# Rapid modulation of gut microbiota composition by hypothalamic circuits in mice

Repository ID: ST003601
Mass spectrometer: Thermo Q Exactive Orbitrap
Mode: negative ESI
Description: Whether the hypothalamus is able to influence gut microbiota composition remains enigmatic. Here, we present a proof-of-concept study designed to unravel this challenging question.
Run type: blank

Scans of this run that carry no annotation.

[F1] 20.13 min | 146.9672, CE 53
61.9883 (999)

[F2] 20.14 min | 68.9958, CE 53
55.1852 (999)
56.5183 (877)
57.2231 (980)

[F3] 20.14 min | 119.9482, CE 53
61.9883 (999)
65.4687 (38)
109.3488 (51)
111.9858 (50)

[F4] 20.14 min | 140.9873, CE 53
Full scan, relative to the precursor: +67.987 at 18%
55.1849 (493)
59.4887 (576)
60.9424 (428)
91.9929 (999)
111.4874 (551)

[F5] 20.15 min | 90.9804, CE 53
56.3711 (864)
59.0145 (774)
59.5832 (859)
61.6538 (912)
76.9477 (999)

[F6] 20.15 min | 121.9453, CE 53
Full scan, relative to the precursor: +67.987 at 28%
56.0042 (99)
61.9883 (999)
66.0354 (129)
80.9141 (99)
94.0308 (308)

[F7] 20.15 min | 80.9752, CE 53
54.1024 (799)
58.9555 (999)
67.8039 (898)
70.0200 (802)

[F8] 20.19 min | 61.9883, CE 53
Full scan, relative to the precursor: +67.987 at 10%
61.9883 (999)

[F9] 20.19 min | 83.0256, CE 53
54.0711 (51)
55.0106 (54)
64.9512 (84)
83.0256 (999)

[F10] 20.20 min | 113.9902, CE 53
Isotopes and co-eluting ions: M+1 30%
68.9958 (999)
69.9993 (960)
89.8712 (150)
91.9928 (177)

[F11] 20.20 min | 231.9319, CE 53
61.9883 (999)
77.8877 (71)
91.9918 (144)
99.9270 (219)
123.0734 (113)

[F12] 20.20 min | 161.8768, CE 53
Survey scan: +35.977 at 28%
50.0712 (96)
61.9883 (999)
143.8666 (266)
161.8772 (233)

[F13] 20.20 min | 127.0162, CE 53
62.3492 (35)
67.3251 (40)
82.9465 (999)
109.7194 (46)

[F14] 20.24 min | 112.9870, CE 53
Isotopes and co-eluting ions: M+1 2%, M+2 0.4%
68.9959 (999)
112.9872 (38)

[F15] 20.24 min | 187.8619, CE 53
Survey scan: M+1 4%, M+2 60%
61.9884 (999)
141.8694 (587)
159.8800 (379)
187.8623 (46)

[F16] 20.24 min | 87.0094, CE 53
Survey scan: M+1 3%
66.8988 (253)
69.2722 (283)
74.2621 (257)
77.7840 (278)
87.0092 (999)

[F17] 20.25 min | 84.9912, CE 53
50.6239 (105)
54.3466 (133)
54.5940 (120)
59.4412 (103)
64.0900 (115)
72.0142 (118)
78.6846 (118)
84.9913 (999)

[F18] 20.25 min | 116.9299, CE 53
59.0140 (156)
80.1109 (127)
86.9245 (149)
91.9920 (153)
99.9268 (999)
116.9302 (509)

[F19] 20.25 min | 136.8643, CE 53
53.0501 (98)
62.9306 (87)
66.9909 (80)
91.9935 (133)
93.0355 (297)
136.8642 (999)

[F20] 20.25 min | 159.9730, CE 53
61.9883 (999)
75.0521 (31)
141.8696 (165)

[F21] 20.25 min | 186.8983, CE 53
61.9885 (999)
122.8957 (448)
153.4160 (66)
167.2442 (65)
180.5567 (61)
186.8988 (118)

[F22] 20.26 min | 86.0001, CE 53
60.9403 (233)
63.9796 (257)
70.5930 (245)
86.0002 (999)

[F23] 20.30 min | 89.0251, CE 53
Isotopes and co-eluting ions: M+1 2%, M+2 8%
59.0136 (46)
60.0625 (26)
71.0139 (33)
89.0251 (999)

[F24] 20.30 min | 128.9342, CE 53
53.3204 (57)
56.1512 (62)
58.6825 (63)
60.1956 (65)
61.8482 (68)
62.0856 (58)
62.2817 (66)
84.9436 (999)
85.0731 (69)
92.3480 (69)
98.1414 (77)

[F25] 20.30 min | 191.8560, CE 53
50.0346 (82)
61.9882 (999)
91.9935 (117)
104.9331 (90)
145.8633 (476)
163.8744 (215)

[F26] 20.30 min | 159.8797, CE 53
61.9883 (999)
125.1308 (35)
126.0035 (33)
141.8697 (119)
159.8802 (110)

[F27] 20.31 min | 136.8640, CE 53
59.3782 (96)
69.6860 (112)
74.7316 (108)
78.3130 (120)
80.5968 (117)
93.0358 (320)
125.9115 (108)
136.8643 (999)

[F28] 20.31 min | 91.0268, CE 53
54.6385 (778)
57.1447 (861)
65.3623 (818)
67.2345 (775)
67.5729 (836)
75.7449 (999)
76.7685 (791)

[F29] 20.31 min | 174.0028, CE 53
50.9540 (88)
53.0364 (78)
61.9883 (999)
91.9914 (99)
160.9368 (98)

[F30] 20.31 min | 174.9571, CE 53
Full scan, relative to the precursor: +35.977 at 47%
52.0217 (489)
58.6179 (495)
65.8028 (420)
73.1894 (481)
73.4109 (451)
91.9909 (584)
118.9676 (999)
